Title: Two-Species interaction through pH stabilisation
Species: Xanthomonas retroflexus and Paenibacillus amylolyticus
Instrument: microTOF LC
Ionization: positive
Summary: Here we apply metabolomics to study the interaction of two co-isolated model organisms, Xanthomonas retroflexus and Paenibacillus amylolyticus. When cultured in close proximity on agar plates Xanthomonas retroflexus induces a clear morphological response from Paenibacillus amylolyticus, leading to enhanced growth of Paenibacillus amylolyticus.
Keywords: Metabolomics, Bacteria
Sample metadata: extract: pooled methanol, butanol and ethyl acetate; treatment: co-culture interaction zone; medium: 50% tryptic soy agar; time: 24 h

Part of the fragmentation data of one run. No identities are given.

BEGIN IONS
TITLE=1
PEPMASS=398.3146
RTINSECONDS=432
352.3225 100
184.1367 32
353.3264 28
138.1329 18
212.1297 12
166.1255 8
230.1433 6
354.3294 5
156.0703 5
185.1390 5
98.0640 4
144.0690 4
128.0744 4
END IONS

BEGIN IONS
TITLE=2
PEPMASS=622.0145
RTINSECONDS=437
540.0072 100
477.9897 37
558.0192 33
331.9544 30
393.9717 25
475.9925 23
455.9893 21
413.9795 20
289.9485 20
415.9719 17
351.9621 15
287.9519 15
290.9284 15
269.9396 14
291.9412 10
457.9788 9
267.9443 9
541.0086 9
349.9708 9
311.9502 9
END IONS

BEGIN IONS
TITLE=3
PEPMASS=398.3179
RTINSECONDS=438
352.3230 100
184.1382 29
353.3261 28
138.1328 9
212.1299 8
230.1434 6
98.0656 6
354.3309 5
166.1292 5
128.0764 4
156.0693 4
284.2653 3
185.1406 3
END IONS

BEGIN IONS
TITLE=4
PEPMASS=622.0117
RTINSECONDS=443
540.0080 100
477.9890 44
558.0137 34
393.9731 30
455.9881 23
413.9740 22
475.9930 22
331.9570 19
287.9527 14
289.9442 14
333.9529 14
541.0046 13
415.9720 12
309.9557 11
329.9596 11
269.9400 11
349.9685 10
END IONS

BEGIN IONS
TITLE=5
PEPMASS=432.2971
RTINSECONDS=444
386.3076 100
218.1207 50
387.3089 26
172.1161 13
246.1142 12
200.1099 10
388.3106 6
219.1239 5
264.1240 4
END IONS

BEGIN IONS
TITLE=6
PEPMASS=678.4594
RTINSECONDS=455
291.2351 100
247.2077 80
292.2394 23
177.1170 17
273.2264 16
133.0917 15
248.2127 12
121.0715 12
165.0979 10
149.1066 9
537.4823 7
147.0862 7
135.0909 7
209.1204 6
335.2668 6
289.2499 5
END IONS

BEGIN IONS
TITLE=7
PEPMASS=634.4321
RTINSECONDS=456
291.2343 100
247.2083 80
292.2392 20
133.0900 15
248.2125 15
165.0970 13
121.0736 11
273.2242 11
335.2630 9
177.1154 8
147.0887 8
209.1209 8
163.1156 5
149.1011 4
221.1470 4
289.2518 4
317.2562 4
END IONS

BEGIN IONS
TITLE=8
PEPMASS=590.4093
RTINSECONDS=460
291.2345 100
247.2085 85
292.2391 19
248.2146 18
165.0979 17
147.0853 11
121.0716 11
177.1195 11
209.1226 10
273.2245 6
133.0932 6
149.1003 5
447.2647 5
193.1269 5
163.1216 4
END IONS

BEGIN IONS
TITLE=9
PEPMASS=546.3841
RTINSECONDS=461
247.2082 100
291.2343 72
121.0709 27
248.2143 21
165.0950 20
292.2399 16
209.1190 12
147.0853 12
133.0936 8
403.2371 7
177.1205 7
163.1147 4
END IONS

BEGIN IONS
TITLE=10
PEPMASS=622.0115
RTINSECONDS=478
540.0040 100
477.9915 33
455.9878 32
393.9691 30
475.9980 29
558.0200 27
289.9466 22
413.9764 20
290.9260 20
331.9594 18
415.9715 14
291.9434 14
349.1781 11
269.9385 11
541.0071 10
351.9661 10
END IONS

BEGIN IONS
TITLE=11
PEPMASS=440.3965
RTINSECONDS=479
340.3234 100
283.2662 59
341.3263 28
300.2941 13
284.2705 13
102.0967 6
301.2931 4
342.3308 3
394.3635 3
384.3487 2
285.2756 2
123.1267 2
END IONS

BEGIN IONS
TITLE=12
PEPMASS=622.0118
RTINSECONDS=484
540.0071 100
297.2437 68
558.0165 49
477.9883 42
349.1775 40
475.9913 38
393.9697 36
415.9703 26
351.9612 23
541.0078 20
269.9405 19
413.9741 19
455.9860 17
373.9654 17
331.9558 14
352.9556 13
END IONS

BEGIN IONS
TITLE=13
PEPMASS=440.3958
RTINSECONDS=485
340.3244 100
283.2650 66
341.3271 31
300.2913 15
284.2709 13
342.3318 6
285.2697 5
END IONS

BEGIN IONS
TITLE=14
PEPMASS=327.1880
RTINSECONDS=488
186.2245 100
119.0911 25
END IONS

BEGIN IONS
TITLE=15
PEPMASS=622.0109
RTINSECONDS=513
540.0052 100
477.9897 45
558.0142 37
393.9706 37
455.9830 30
351.9640 28
331.9573 27
413.9715 25
290.9353 20
475.9973 19
329.9607 17
269.9382 13
287.9431 12
END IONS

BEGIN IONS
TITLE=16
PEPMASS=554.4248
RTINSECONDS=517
340.3225 100
283.2639 44
341.3266 24
284.2680 14
366.3358 10
367.3384 6
123.1224 5
END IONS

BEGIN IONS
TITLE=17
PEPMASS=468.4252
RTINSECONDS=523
368.3543 100
311.2963 78
369.3539 24
328.3228 19
312.2989 15
102.0979 6
370.3583 5
329.3270 3
123.1268 3
END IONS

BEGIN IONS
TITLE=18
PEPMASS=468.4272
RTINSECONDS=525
368.3540 100
311.2961 66
369.3568 27
312.3001 15
328.3227 15
102.0980 10
329.3226 4
370.3616 4
123.1240 2
412.3766 2
313.3047 2
END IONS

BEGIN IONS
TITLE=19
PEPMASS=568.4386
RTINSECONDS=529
368.3549 100
311.2971 34
369.3568 22
102.0969 6
312.3005 6
123.1230 5
394.3702 5
370.3603 2
328.3246 2
395.3735 2
END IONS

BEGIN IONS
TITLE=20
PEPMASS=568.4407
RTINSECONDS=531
368.3546 100
311.2964 34
369.3566 24
312.2997 6
102.0975 5
394.3679 5
123.1232 4
370.3604 3
328.3219 2
395.3737 1
END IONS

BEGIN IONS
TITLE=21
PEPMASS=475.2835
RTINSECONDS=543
307.1113 100
251.0499 88
363.1736 67
308.1155 18
252.0523 11
364.1751 10
175.0181 3
253.0502 2
309.1140 2
END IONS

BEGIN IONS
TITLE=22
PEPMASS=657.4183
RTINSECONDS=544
259.1722 100
267.1262 55
323.1866 50
260.1752 19
415.1780 17
268.1286 10
471.2391 10
203.1137 9
527.3005 9
219.1787 8
324.1939 7
163.1135 6
107.0564 5
119.0928 4
END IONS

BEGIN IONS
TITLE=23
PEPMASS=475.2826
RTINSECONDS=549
307.1116 100
251.0501 89
363.1732 73
308.1149 18
364.1758 16
252.0524 11
309.1172 3
147.1206 2
365.1732 2
419.2363 1
175.0208 1
END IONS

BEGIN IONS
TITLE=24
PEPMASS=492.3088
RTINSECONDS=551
363.1735 100
307.1113 59
251.0509 35
364.1759 22
308.1156 13
419.2318 10
252.0495 6
420.2310 3
365.1740 3
381.1749 2
END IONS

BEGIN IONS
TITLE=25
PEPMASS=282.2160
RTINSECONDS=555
134.1020 100
211.1395 19
210.1323 17
135.1050 13
212.1453 6
106.0718 5
224.1462 3
170.0992 3
169.0902 2
END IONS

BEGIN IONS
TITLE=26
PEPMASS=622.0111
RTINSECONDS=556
540.0041 100
558.0137 43
477.9892 42
455.9894 37
475.9922 35
393.9730 30
413.9753 26
331.9542 16
415.9694 15
245.9377 14
351.9614 14
274.9350 14
END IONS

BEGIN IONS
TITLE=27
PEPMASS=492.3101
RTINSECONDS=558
363.1736 100
307.1103 71
251.0504 38
364.1749 24
419.2381 13
308.1119 12
252.0517 8
420.2365 5
END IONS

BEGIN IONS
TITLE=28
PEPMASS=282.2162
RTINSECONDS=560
134.1019 100
210.1312 41
211.1367 27
135.1049 17
212.1474 11
END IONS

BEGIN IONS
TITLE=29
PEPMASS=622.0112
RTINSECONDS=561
540.0042 100
477.9854 55
558.0182 50
393.9761 41
331.9595 33
415.9769 28
475.9985 26
413.9765 25
455.9854 24
219.1826 20
287.9467 19
511.3646 18
457.9827 17
END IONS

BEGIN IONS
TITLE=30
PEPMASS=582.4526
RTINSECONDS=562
368.3535 100
369.3561 31
311.2960 31
219.1739 10
102.0973 7
328.3167 5
370.3521 5
312.3048 5
305.1913 5
END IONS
